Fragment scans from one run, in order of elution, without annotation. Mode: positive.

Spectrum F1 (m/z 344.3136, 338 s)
344.3126|74
309.1878|5
256.2321|15
255.2315|100
243.1763|4
228.1140|3
181.0852|3

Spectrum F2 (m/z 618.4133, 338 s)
618.4173|100
616.4547|4
583.3704|4
583.0667|5
576.4146|4
574.2736|4
544.3450|4
540.0294|5
504.8012|6
482.2578|5
478.9894|5
439.2499|3
403.2439|5
396.9420|4
393.9676|4
365.2316|3
361.1493|3
359.1332|5
347.2051|5
339.0789|4
319.2221|4
304.6681|5
303.1396|4
290.9212|4
287.1071|4
270.9244|4
248.1595|4
244.0775|4
217.0930|4
204.9713|4
204.1839|5
186.8291|5
177.0103|5
147.0773|4
135.1140|4
131.0716|4

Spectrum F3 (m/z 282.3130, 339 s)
282.3145|100
263.1932|8
246.8779|9
244.0708|4
223.2047|6
215.8043|9
109.1022|13
93.0836|4

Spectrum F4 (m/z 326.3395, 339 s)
326.3364|100
324.3216|7
293.2047|8
282.3127|10
267.2638|13
241.1768|2
233.0236|9
226.1594|6
193.0482|10
142.9392|10

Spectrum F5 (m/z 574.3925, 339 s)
574.3896|100
572.4662|11
571.3829|10
556.4091|18
555.4094|9
537.3265|7
536.3017|17
530.1300|11
499.0822|10
484.2741|8
461.2631|8
455.2260|14
443.2220|8
441.2983|8
433.9285|8
402.0934|8
402.0294|9
390.9350|8
384.2098|7
370.0479|10
365.2241|7
353.2437|18
337.2256|11
321.2522|7
319.2264|12
305.2107|11
281.0978|13
275.1123|14
266.1784|16
265.0503|8
177.1627|13
177.1109|13
163.0911|15
117.0906|13
101.0576|12
95.0486|15

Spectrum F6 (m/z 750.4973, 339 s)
750.4965|100
748.4091|8
747.4774|5
746.4042|5
739.8353|11
736.9677|7
731.4111|8
702.2900|8
700.3865|5
688.4948|5
667.3990|5
648.8975|6
641.0094|5
618.4282|5
585.3724|8
530.3119|5
517.1473|6
495.2954|5
431.1666|5
430.2620|6
404.3168|5
399.2580|8
398.2365|6
327.1557|5
306.3148|9
304.2979|18
298.0174|6
297.0252|5
281.0981|6
242.0466|6
212.2322|6
191.1042|7
149.0187|8
131.1061|8
101.0599|6
89.0606|6

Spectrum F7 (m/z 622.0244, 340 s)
622.0240|100
620.3967|9
619.4161|17
618.4075|8
614.3212|5
588.3430|5
540.0009|5
477.9911|6
455.9857|8
446.2052|8
415.9655|5
354.9743|5
351.2261|4
351.1294|5
346.1745|5
309.9473|5
298.0341|4
290.9330|7
284.2213|5
269.1567|6
268.9846|5
267.9346|5
249.1621|4
246.9242|5
245.9380|5
233.0661|5
229.1156|4
228.1183|5
212.9080|5
211.9291|5
191.0840|4
175.1014|5
162.9846|5
154.0662|7
133.0873|5
115.1095|5

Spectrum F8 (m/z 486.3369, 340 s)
486.3370|100
484.3712|16
484.3173|25
484.2679|23
483.2255|13
469.3307|21
468.3484|13
453.3499|23
444.3073|14
429.2773|23
424.1947|20
423.2672|12
421.3097|25
391.3235|14
390.0718|15
353.1379|16
315.1443|18
279.1866|19
273.2200|12
265.1935|20
256.2560|14
254.2476|20
250.1481|22
247.1693|25
242.0326|14
229.1949|13
206.0766|15
205.1636|21
196.1011|17
187.0670|12
185.1290|19
177.1604|15
173.1089|16
167.1090|13
141.0717|20
109.0966|20

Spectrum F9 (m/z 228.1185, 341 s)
228.1173|100
210.1077|4
205.0864|20
202.1330|10
201.1395|12
180.1221|3
163.9384|14

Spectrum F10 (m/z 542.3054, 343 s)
542.3085|12
540.4056|11
540.3004|9
524.4141|6
519.2217|6
503.3229|13
500.3537|6
479.3034|6
448.0709|6
443.3056|9
414.2237|6
387.2008|7
384.2354|8
371.2114|8
337.2322|11
335.1810|6
315.1848|11
307.0992|7
284.6840|6
279.1286|6
274.2021|6
263.0642|6
253.2015|8
243.1487|8
230.1234|10
229.1178|13
228.1189|100
226.1106|8
225.1126|9
219.1725|7
168.1070|7
145.0923|8
133.0851|14
127.1113|9
95.0463|8
87.0446|11

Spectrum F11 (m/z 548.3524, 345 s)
546.3824|11
545.8358|4
545.3593|36
545.2191|4
529.8138|4
527.9894|5
526.9907|4
507.2994|4
503.2977|5
495.2825|4
436.7841|4
387.2496|5
380.2275|4
349.2206|4
345.2163|4
341.2077|4
325.1313|4
298.3494|6
284.1451|6
278.1955|5
250.1683|4
229.1241|9
228.1194|100
227.2057|5
226.1025|3
219.2668|4
213.1634|4
201.9941|4
201.1241|6
192.1409|5
177.1096|9
173.0704|4
117.0939|4
115.9590|4
103.0775|3
97.1031|4

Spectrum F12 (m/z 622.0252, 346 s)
622.0283|100
620.4032|4
607.4241|3
585.2620|3
576.3294|4
540.0370|3
539.9955|9
538.0210|3
525.2883|4
512.5981|5
475.9888|3
457.9862|5
419.1766|3
393.9623|3
389.1652|3
373.1921|4
363.1749|3
339.1882|3
333.9529|4
312.9846|3
311.2510|3
309.9436|4
269.9329|4
262.1469|3
254.9327|6
252.9326|3
246.9252|4
243.1963|3
243.1528|4
225.9274|4
195.1271|4
168.0047|3
165.0631|3
157.1088|4
111.1143|3
89.0601|4

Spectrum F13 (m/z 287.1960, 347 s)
287.1992|100
270.1955|21
269.1893|29
267.2115|15
265.1942|20
252.2007|18
251.2028|18
236.2164|19
228.1478|14
227.1429|25
224.2065|19
214.1288|20
213.1215|19
205.1859|14
189.0928|28
185.1342|10
171.0827|47
171.0609|15
85.0578|21

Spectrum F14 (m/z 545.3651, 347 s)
545.3666|35
543.3428|7
542.3591|7
516.3076|7
507.3047|5
503.1242|5
481.2687|6
467.3294|5
453.2308|9
442.2196|5
428.2963|6
421.3318|6
395.1960|5
374.1019|5
373.1352|7
355.1496|5
348.2824|5
347.1417|8
342.1977|7
341.2163|8
339.2442|5
339.1945|17
262.2320|6
257.0629|5
254.2416|7
240.1731|9
229.1216|15
228.1205|100
207.1245|7
177.1096|8
172.0399|8
170.9014|5
157.0995|6
133.0857|5
131.1315|5
87.0426|7

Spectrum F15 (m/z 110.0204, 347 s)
110.0190|100
99.9483|44
99.0161|61
82.9983|68

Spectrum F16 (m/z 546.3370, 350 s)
544.3254|3
472.3571|3
341.2007|4
229.1186|7
228.1192|100
89.0587|4

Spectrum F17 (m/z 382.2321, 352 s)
380.2044|21
365.2502|19
364.1941|14
362.2656|15
361.2380|16
360.7229|7
350.2186|12
345.2312|27
343.2272|29
342.7971|6
342.2108|43
341.3468|5
341.2134|100
339.1830|13
339.1548|23
322.2598|46
316.1810|16
304.2384|14
291.1967|10
284.1571|28
283.2335|17
283.1281|11
230.1979|20
197.1346|24
151.0718|13
133.0983|27
129.0455|25
123.1200|19

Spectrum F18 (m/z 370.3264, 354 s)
370.3315|100
334.2918|9
333.1520|10
329.2034|6
328.2048|7
327.2054|7
291.1844|5
286.7788|3
282.2537|16
281.2467|86
274.0609|6
243.8602|4
185.0058|8
180.0540|11

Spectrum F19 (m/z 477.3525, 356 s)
475.2870|66
474.3216|57
459.3409|47
441.3416|86
428.2360|49
421.1589|34
415.2233|33
415.0026|39
402.7680|64
400.1549|38
394.1526|48
381.1956|55
381.0957|41
374.1977|62
339.1324|48
336.1436|34
331.1987|35
327.2129|32
326.3018|32
319.2180|30
301.0522|33
267.1048|32
252.0564|32
175.1444|29
175.1168|44
169.0984|44
159.0983|43
151.0950|53
133.1233|42
133.0836|37
120.0897|37
117.0950|40
109.1006|40
107.0795|54
89.0598|100
83.0865|49

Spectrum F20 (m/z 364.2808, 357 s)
364.2837|11
350.2691|4
346.1847|4
327.1350|4
322.1560|4
320.2302|20
319.2268|100
318.2061|3
305.1838|4
301.2282|7
274.2331|4
273.2194|5
250.1434|3
246.1123|4
217.1650|4
197.1312|3
195.1070|5
191.1382|3
181.1202|3
159.1189|3
149.0919|4
139.0720|3
109.0998|7
93.0753|5

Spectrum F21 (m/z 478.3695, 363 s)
478.3728|51
451.3740|7
450.3760|5
435.3545|4
434.3429|8
411.2248|3
242.2290|4
241.2333|22
240.2301|100
221.1326|3
212.2356|11

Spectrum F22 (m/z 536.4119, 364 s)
536.4139|24
493.3789|3
492.3858|12
255.2484|16
254.2465|100

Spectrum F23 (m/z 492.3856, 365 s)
492.3869|28
490.3108|4
473.3469|5
450.3763|4
449.3629|4
255.2483|15
254.2458|100

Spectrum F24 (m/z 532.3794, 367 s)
532.3851|56
530.3734|15
529.3788|10
526.8052|12
516.3586|21
516.2814|16
515.3536|25
510.8527|12
498.2986|11
494.9956|11
494.3289|25
493.3875|10
493.3273|100
486.3330|9
485.1169|11
471.2227|10
447.3436|11
437.2267|11
410.3073|10
404.2355|15
403.2284|10
384.3101|24
351.2412|13
339.2640|10
333.2120|13
320.1723|14
312.2370|13
301.2173|13
299.2012|10
239.1448|10
233.1879|17
228.1191|18
210.1127|9
133.0852|43
111.1056|14
89.0576|20

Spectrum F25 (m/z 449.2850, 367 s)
449.2846|100
447.3853|5
447.2764|4
436.1804|4
434.3625|8
434.1485|3
433.3341|4
426.1936|4
412.1332|3
408.8257|2
391.3407|6
365.2037|5
363.1775|5
355.1612|7
347.2956|4
340.2003|8
340.0022|4
335.1649|4
320.2392|3
288.1504|6
281.0690|6
271.2135|3
269.2285|5
255.2490|8
254.2438|32
230.1985|4
218.0472|6
217.1578|6
185.1691|5
184.1193|5
179.0113|6
177.1144|7
177.0883|5
175.1336|6
171.2142|2
159.1228|6

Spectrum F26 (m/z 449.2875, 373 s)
449.2867|100
447.2815|6
447.2401|5
412.2420|6
405.3051|5
399.0852|8
393.3261|7
393.2745|6
393.1229|6
390.3282|6
387.9760|8
385.2933|6
373.2279|7
366.7491|9
365.1359|9
341.1725|6
327.1246|7
324.1898|8
307.2057|6
265.0547|6
254.2485|14
241.2299|7
240.2265|5
233.0600|5
229.2111|5
219.2020|7
215.2001|5
199.1262|8
192.9977|5
191.1038|7
185.1769|7
179.1261|8
142.0600|6
139.1102|6
103.0761|6
89.0594|6

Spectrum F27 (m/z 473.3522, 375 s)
471.3540|11
464.3302|8
457.3617|9
455.3492|33
438.3399|13
437.3451|13
425.3394|7
425.2876|10
423.3024|6
398.3326|8
333.1819|9
303.1579|7
266.3210|7
256.1708|6
253.1690|7
247.1375|9
244.1680|6
231.1348|7
228.2046|11
227.2006|100
221.1978|7
205.1064|7
201.1628|6
191.1013|7
188.1029|7
187.1411|7
185.1353|7
184.1192|10
183.1739|12
177.1130|15
167.1026|7
147.0944|8
135.1144|6
133.0893|7
123.1168|8
109.1063|7

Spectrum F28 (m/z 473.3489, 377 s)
473.3430|100
471.2951|6
467.2094|5
456.3162|5
455.3466|8
453.3456|5
436.3168|6
433.2516|5
419.1096|5
418.3262|5
381.2750|4
359.2163|5
353.1990|5
352.9220|7
315.1958|5
315.1527|4
313.2110|5
309.2870|6
302.8350|10
287.1689|6
261.1694|5
255.1631|5
231.1845|5
227.1977|14
219.0699|5
193.1247|5
177.1032|6
173.0766|5
165.1273|6
143.1041|5
134.0868|7
133.0837|12
131.0677|5
119.0874|5
89.0618|6
85.1017|11

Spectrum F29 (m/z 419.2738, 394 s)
419.2754|100
417.3740|15
416.7777|2
416.3759|8
413.2755|2
400.3336|2
381.1583|1
377.1831|1
367.2168|2
341.2855|1
339.2672|2
338.2033|2
333.1857|3
329.1823|1
310.1920|1
304.0685|2
301.2805|2
285.2710|3
284.2645|9
283.2645|8
251.2013|1
250.1890|2
242.2000|2
232.1247|1
212.1487|2
207.1353|2
191.1523|3
189.1336|1
177.1640|1
175.1118|2
163.1473|1
159.1160|1
115.9588|1
89.0787|2
89.0491|1
85.1048|2

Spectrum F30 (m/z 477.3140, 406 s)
477.3174|100
475.8104|16
475.3705|2
475.3025|39
474.0898|1
442.7834|1
433.3675|2
424.3638|1
419.2001|2
385.2304|3
384.2390|2
360.3021|3
359.3049|4
341.2898|2
283.2871|1
283.1664|2
279.2006|2
265.1571|2
253.1598|2
243.1692|2
239.1762|1
233.1541|1
217.1620|2
215.0892|4
206.1651|2
200.9480|2
186.0827|2
177.1128|2
175.1494|1
171.1173|2
133.0848|7
115.0726|2
109.1022|2
103.0792|2
89.0574|1
84.0879|1

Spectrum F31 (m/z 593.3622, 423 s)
593.3654|100
591.3856|16
591.3417|3
590.9054|2
590.4082|3
590.3005|2
589.8837|2
572.6978|2
563.2969|2
538.8094|2
510.2559|3
507.2691|3
458.3847|2
428.7985|2
421.2401|2
405.2475|2
377.1990|2
374.1308|2
347.1988|2
295.1868|2
285.2667|2
255.2097|3
242.1107|2
228.0967|2
223.1571|2
221.1309|2
199.1197|2
197.2285|2
177.1117|5
176.1112|2
133.0837|7
131.0687|2
128.1454|2
117.0928|2
113.1300|2
101.0685|2

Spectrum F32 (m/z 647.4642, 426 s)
647.4674|100
645.4967|1
645.4583|2
644.4514|1
637.4265|1
615.0217|1
611.7986|1
592.7842|2
564.3088|1
556.3525|1
554.3069|1
511.3626|2
464.1015|2
463.2892|2
442.2469|1
436.2349|1
428.2826|1
413.0172|1
404.8584|1
377.2607|1
363.2523|2
357.2639|2
315.1763|1
311.1818|1
306.2453|2
296.1950|2
296.1812|1
282.1943|1
272.9340|2
255.2454|2
228.1005|1
222.1398|1
212.1087|1
179.1098|2
147.1019|2
128.1514|2

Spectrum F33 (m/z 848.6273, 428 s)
848.6274|100
846.5534|6
845.5741|6
845.4635|6
831.5947|6
808.0481|5
807.9936|7
793.5820|8
793.5399|10
792.5748|6
787.8364|6
660.4716|5
657.8281|6
656.7050|6
645.1337|6
637.3577|6
635.3835|9
630.3600|8
613.8068|5
467.3306|6
417.9286|6
417.2349|6
312.3574|8
260.0360|5
248.0490|6
233.1453|6
229.1281|6
228.1327|7
223.1577|8
221.1354|12
177.1112|12
175.1512|7
157.1029|6
145.1277|8
134.0860|7
133.0851|26

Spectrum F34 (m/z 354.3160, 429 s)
354.3169|100
352.4046|4
343.8489|7
339.3361|3
335.2951|6
335.2599|6
335.2131|3
332.3028|12
331.3121|15
321.3073|4
318.2882|3
314.2709|6
313.2863|10
307.2826|5
300.0473|6
295.2780|5
270.9381|2
268.3007|7
266.2274|4
265.2315|3
214.0460|5
197.0203|6
182.0514|6
169.1440|4
145.1002|4
130.8327|3
129.0740|6
126.9788|5
103.0588|7
99.0587|11
97.1027|6
86.0506|5

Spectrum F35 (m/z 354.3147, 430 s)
354.3167|100
352.7242|4
352.3611|15
352.2654|4
352.1668|10
352.1371|8
341.1833|7
338.2560|8
337.8250|2
336.3176|6
335.2992|6
332.3076|5
331.2997|56
314.3064|8
313.2828|7
312.1519|5
303.0279|9
295.2740|10
295.1518|6
229.8603|11
228.1148|6
226.0936|7
213.0123|8
147.0806|7
131.9466|9
131.0891|9
128.0927|8
117.0722|10
116.8598|4
116.0491|9
115.0583|10
113.0743|6
100.1081|5

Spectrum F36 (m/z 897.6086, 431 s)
897.6133|100
895.6262|13
894.6605|2
894.2302|1
893.6563|3
893.5703|1
893.3807|1
860.3195|1
857.1124|1
844.9353|1
837.5771|1
768.2798|1
766.5412|1
744.5551|1
721.5009|2
685.3832|1
654.3677|2
603.3409|1
602.4215|1
536.7523|1
493.8456|1
412.3031|1
385.2234|1
379.0012|1
359.9824|1
357.2070|1
351.0166|1
312.2627|2
228.1168|1
222.9476|2
208.0950|1
147.0983|2
133.0827|2
131.0590|2
116.0833|2
107.0727|1

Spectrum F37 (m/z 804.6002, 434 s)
804.5991|100
802.1482|4
787.5657|3
784.2144|4
762.3716|4
747.5048|3
743.5422|6
721.5166|10
679.4214|3
677.4915|9
649.4293|4
623.3943|3
608.3613|4
539.3782|5
498.3661|5
498.3083|5
497.3648|6
497.0712|4
461.2845|3
459.2944|4
430.7004|5
311.1825|3
308.1494|3
279.2073|5
243.2567|3
242.2566|4
221.1434|5
197.2273|4
176.0779|5
141.1590|4
133.1069|3
133.0847|9
117.0931|5
113.1317|3
112.1231|5
89.0615|7

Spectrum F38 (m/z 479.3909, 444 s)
479.3858|100
477.2863|22
445.2545|11
443.2154|15
439.2691|12
435.3653|25
420.2134|11
359.2549|14
358.2005|10
334.1031|17
321.0988|11
320.0097|11
313.1520|17
309.1275|10
292.2353|15
285.2898|17
285.2686|12
283.1750|76
281.0998|13
276.1325|13
256.0428|12
243.2245|11
241.2479|18
235.1531|12
228.1495|12
221.1353|16
201.1182|13
195.2105|12
177.1611|16
177.1087|53
175.1339|11
163.1428|11
133.9226|10
133.0872|60
105.0721|12
89.0626|15

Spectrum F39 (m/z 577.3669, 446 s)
577.3654|100
575.4017|9
575.3527|7
574.3571|6
574.2900|6
552.8798|4
547.2645|5
531.2747|5
497.2465|5
490.8060|6
408.0289|4
395.2610|5
371.2332|5
370.2990|6
316.2095|5
313.7409|7
306.7337|8
298.3415|8
287.2151|6
279.1682|5
275.1176|5
274.0907|5
269.1922|5
265.2014|5
263.1224|7
262.0891|6
254.1308|8
230.1331|5
225.0464|5
215.1788|9
205.1495|8
188.1011|6
177.1127|7
175.0786|7
141.0608|10
119.0972|6

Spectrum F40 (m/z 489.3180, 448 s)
489.3192|100
487.3453|5
487.2621|4
478.8350|5
478.3329|6
449.3602|6
446.3722|5
441.3339|6
383.3068|5
374.2140|4
373.2116|13
369.1965|4
359.7607|5
299.2847|4
296.1751|5
293.7274|5
293.1942|4
290.1777|6
286.0687|5
235.1547|5
228.1178|8
210.1170|5
206.0522|7
205.1897|4
205.1225|5
192.1289|4
190.1433|5
188.0988|4
187.1254|5
177.1112|19
133.0850|11
125.0962|6
117.0902|8
101.0636|5
89.0579|10

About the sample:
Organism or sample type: Homo sapiens
Instrument: maXis
Preparation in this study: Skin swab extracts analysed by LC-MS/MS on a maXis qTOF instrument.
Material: skin swab extract
Project: skin swabs
Tags: skin swabs, lesions
